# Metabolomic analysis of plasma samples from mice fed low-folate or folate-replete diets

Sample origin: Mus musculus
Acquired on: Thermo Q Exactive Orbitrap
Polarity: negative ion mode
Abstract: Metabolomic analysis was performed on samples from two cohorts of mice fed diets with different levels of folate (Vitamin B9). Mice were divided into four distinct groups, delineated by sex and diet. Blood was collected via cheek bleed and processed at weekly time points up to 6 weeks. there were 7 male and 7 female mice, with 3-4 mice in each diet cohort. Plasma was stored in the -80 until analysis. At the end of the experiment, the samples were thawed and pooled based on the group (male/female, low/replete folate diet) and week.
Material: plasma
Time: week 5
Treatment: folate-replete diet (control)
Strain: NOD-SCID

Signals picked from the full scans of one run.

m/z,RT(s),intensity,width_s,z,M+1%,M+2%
362.149,849,6.3e4,22,-,-,-
293.064,849,5.2e4,22,-,-,-
229.063,849,3.9e4,23,-,-,-
301.051,850,1.2e5,24,-,-,-
379.207,850,8.2e4,13,-,-,-
384.193,850,8.2e4,21,1,16,-
253.077,850,4.5e4,23,-,-,-
279.069,850,4.5e4,21,-,-,-
125.901,850,3.5e4,16,-,-,-
455.016,850,3.0e4,22,-,-,-
521.329,850,2.7e4,12,-,-,-
355.057,850,2.6e4,18,-,-,-
335.027,850,2.5e4,24,-,-,-
182.110,850,2.4e4,21,-,-,-
384.131,850,2.3e4,23,-,-,-
485.027,850,2.1e4,21,-,-,-
235.079,852,2.2e5,24,1,9,-
156.078,852,1.3e5,19,-,-,-
391.181,852,6.4e4,18,-,-,-
347.217,852,3.3e4,16,-,-,-
138.094,853,1.2e5,19,-,-,-
295.034,853,2.9e4,22,-,-,-
173.099,853,2.7e4,10,-,-,-
194.034,853,2.6e4,17,-,-,-
174.102,854,5.8e4,19,-,-,-
213.085,854,4.5e4,22,-,-,-
187.072,854,3.8e4,22,-,-,-
317.025,855,4.1e4,23,-,-,-
245.088,855,2.5e4,23,-,-,-
341.044,856,3.2e4,24,-,-,-
235.122,858,3.6e4,190,-,-,-
125.900,865,3.0e4,13,-,-,-
887.311,867,2.3e4,21,-,-,-
246.992,872,2.2e4,16,-,-,-
125.900,877,3.5e4,10,-,-,-
125.900,883,4.7e4,13,-,-,-
156.956,893,8.1e4,208,-,-,-
114.937,893,4.8e4,39,-,-,-
338.896,896,2.5e4,68,-,-,-
125.900,899,4.3e4,7,-,-,-
117.929,901,4.9e4,62,-,-,-
277.932,901,2.2e4,161,-,-,-
273.884,904,2.8e4,138,-,-,-
125.900,905,4.7e4,12,-,-,-
458.841,905,2.7e4,137,-,-,-
150.057,905,2.1e4,230,-,-,-
358.882,906,9.2e4,165,-,-,-
420.856,906,4.2e4,42,-,-,-
380.864,907,4.5e4,166,-,-,-
234.934,907,4.4e4,202,-,-,-
176.930,908,2.5e4,92,-,-,-
220.937,914,8.1e4,315,-,-,-
134.920,917,3.2e4,10,-,-,-
114.933,918,5.6e4,11,-,-,-
114.936,918,4.2e4,13,-,-,-
398.874,918,3.8e4,180,-,-,-
152.972,922,3.1e4,80,-,-,-
125.900,924,3.8e4,13,-,-,-
114.936,927,3.9e4,7,-,-,-
254.907,928,2.7e4,146,-,-,-
125.900,930,5.1e4,5,-,-,-
134.961,930,4.2e4,160,-,-,-
125.900,942,5.7e4,13,-,-,-
78.959,943,3.5e4,7,-,-,-
336.899,945,1.8e5,162,1,21,-
484.881,945,5.5e4,24,-,-,-
335.903,945,5.0e4,150,-,-,-
118.942,945,4.0e4,17,-,-,-
471.963,945,2.2e4,18,-,-,-
414.877,945,2.1e4,22,-,-,-
125.900,946,6.5e4,6,-,-,-
400.826,946,2.8e4,17,-,-,-
276.848,946,2.5e4,19,-,-,-
388.821,946,2.4e4,17,-,-,-
254.885,946,2.1e4,29,-,-,-
282.856,947,1.2e5,18,-,-,-
254.982,947,3.9e4,11,-,-,-
378.844,947,3.6e4,16,-,-,-
281.151,947,3.0e4,215,-,-,-
322.849,947,3.0e4,18,-,-,-
298.830,947,2.9e4,17,-,-,-
158.926,948,8.7e4,21,-,-,-
474.844,948,2.3e4,25,-,-,-
358.839,948,2.1e4,19,-,-,-
406.904,950,2.4e5,117,1,20,16
318.859,951,1.5e5,17,-,-,-
340.841,951,5.0e4,17,-,-,-
370.870,952,5.5e4,68,-,-,-
396.867,952,4.7e4,28,-,-,-
362.823,952,3.6e4,15,-,-,-
136.937,952,2.5e4,126,-,-,-
125.900,953,7.1e4,5,-,-,-
210.932,953,3.3e4,85,-,-,-
388.893,953,2.8e4,41,-,-,-
310.903,954,1.6e5,128,-,-,-
172.930,954,2.4e4,189,-,-,-
311.902,956,3.6e4,111,-,-,-
411.091,957,3.5e4,74,-,-,-
94.984,957,3.1e4,23,-,-,-
274.881,959,2.4e4,31,-,-,-
79.957,960,2.5e4,162,-,-,-
328.926,963,1.9e5,207,-,-,-
325.185,963,2.7e4,73,-,-,-
139.007,964,2.1e5,150,-,-,-
272.884,965,1.0e5,167,-,-,-
286.913,966,4.3e4,77,-,-,-
232.937,970,2.8e4,146,-,-,-
94.993,971,1.5e5,113,-,-,-
195.906,973,8.4e4,178,-,-,-
208.935,973,7.6e4,85,-,-,-
156.952,973,3.4e4,183,-,-,-
350.861,973,2.7e4,70,-,-,-
192.912,974,3.0e4,133,-,-,-
156.944,975,1.6e5,200,-,-,-
125.900,975,7.1e4,22,-,-,-
398.826,975,4.1e4,18,-,-,-
467.142,975,3.7e4,81,-,-,-
90.972,977,1.0e5,502,-,-,-
140.966,980,5.5e4,208,-,-,-
294.889,980,3.9e4,87,-,-,-
216.923,980,2.4e4,69,-,-,-
134.974,982,1.2e5,209,-,-,-
123.902,983,1.9e5,99,-,-,-
135.946,983,3.3e4,114,-,-,-
196.904,985,2.7e4,169,-,-,-
114.937,987,4.7e4,67,-,-,-
265.149,987,3.6e4,181,-,-,-
329.926,988,3.3e4,194,-,-,-
136.992,989,2.3e4,126,-,-,-
330.923,989,2.3e4,60,-,-,-
392.865,991,6.8e4,171,-,-,-
174.963,991,5.0e4,183,-,-,-
214.833,991,2.2e4,134,-,-,-
174.955,992,2.2e5,189,-,-,-
94.993,993,1.6e5,28,-,-,-
125.900,993,7.6e4,42,-,-,-
293.892,994,5.7e4,93,-,-,-
290.030,995,3.5e4,214,-,-,-
170.997,998,2.0e5,147,-,-,-
233.925,998,1.4e5,152,-,-,-
155.947,999,1.7e5,178,-,-,-
320.897,1000,8.4e4,213,-,-,-
80.965,1002,2.3e5,89,-,-,-
313.932,1003,3.3e4,83,-,-,-
172.951,1004,2.4e4,63,-,-,-
250.948,1006,1.2e5,198,-,-,-
234.922,1008,1.0e5,148,-,-,-
114.937,1008,3.9e4,19,-,-,-
315.887,1008,2.2e4,158,-,-,-
414.847,1009,5.4e4,180,-,-,-
219.941,1009,2.4e4,206,-,-,-
93.019,1009,2.2e4,46,-,-,-
336.870,1010,4.8e4,152,-,-,-
314.887,1017,1.1e5,198,-,-,-
180.959,1022,1.0e5,212,-,-,-
125.900,1022,6.3e4,15,-,-,-
123.902,1023,1.8e5,7,-,-,-
319.900,1025,2.7e4,190,-,-,-
254.920,1026,8.1e4,164,-,-,-
332.898,1027,2.5e4,132,-,-,-
436.829,1029,4.1e4,110,-,-,-
260.929,1033,3.6e4,88,-,-,-
476.821,1034,2.3e4,56,-,-,-
116.960,1035,4.2e4,256,-,-,-
520.812,1035,2.7e4,47,-,-,-
172.971,1037,7.0e4,196,-,-,-
114.937,1041,4.3e4,31,-,-,-
360.889,1047,3.7e4,92,-,-,-
203.835,1049,2.3e4,117,-,-,-
312.012,1051,7.6e4,120,-,-,-
114.936,1051,4.1e4,5,-,-,-
238.893,1052,2.9e4,25,-,-,-
178.935,1054,4.9e4,110,-,-,-
114.936,1055,4.1e4,16,-,-,-
460.848,1055,2.7e4,41,-,-,-
222.916,1056,9.5e4,202,-,-,-
204.914,1057,1.5e5,121,-,-,-
262.909,1057,6.1e4,108,-,-,-
154.960,1058,8.4e4,179,-,-,-
224.916,1058,3.1e4,87,-,-,-
205.833,1058,2.3e4,83,-,-,-
354.880,1060,5.7e4,81,-,-,-
194.953,1060,4.0e4,81,-,-,-
376.862,1061,6.4e4,60,-,-,-
244.906,1062,1.4e5,73,-,-,-
246.930,1062,8.7e4,99,-,-,-
276.902,1062,2.2e4,53,-,-,-
176.942,1062,2.2e4,208,-,-,-
310.878,1063,1.4e5,30,-,-,-
312.902,1063,4.3e4,54,-,-,-
294.912,1063,3.4e4,44,-,-,-
282.912,1063,2.5e4,33,-,-,-
286.923,1063,2.2e4,33,-,-,-
377.984,1064,5.6e4,51,-,-,-
328.880,1064,4.7e4,57,-,-,-
417.977,1064,4.3e4,31,-,-,-
394.852,1064,3.5e4,12,-,-,-
483.948,1064,3.1e4,16,-,-,-
426.861,1064,3.1e4,16,-,-,-
323.876,1064,2.7e4,12,-,-,-
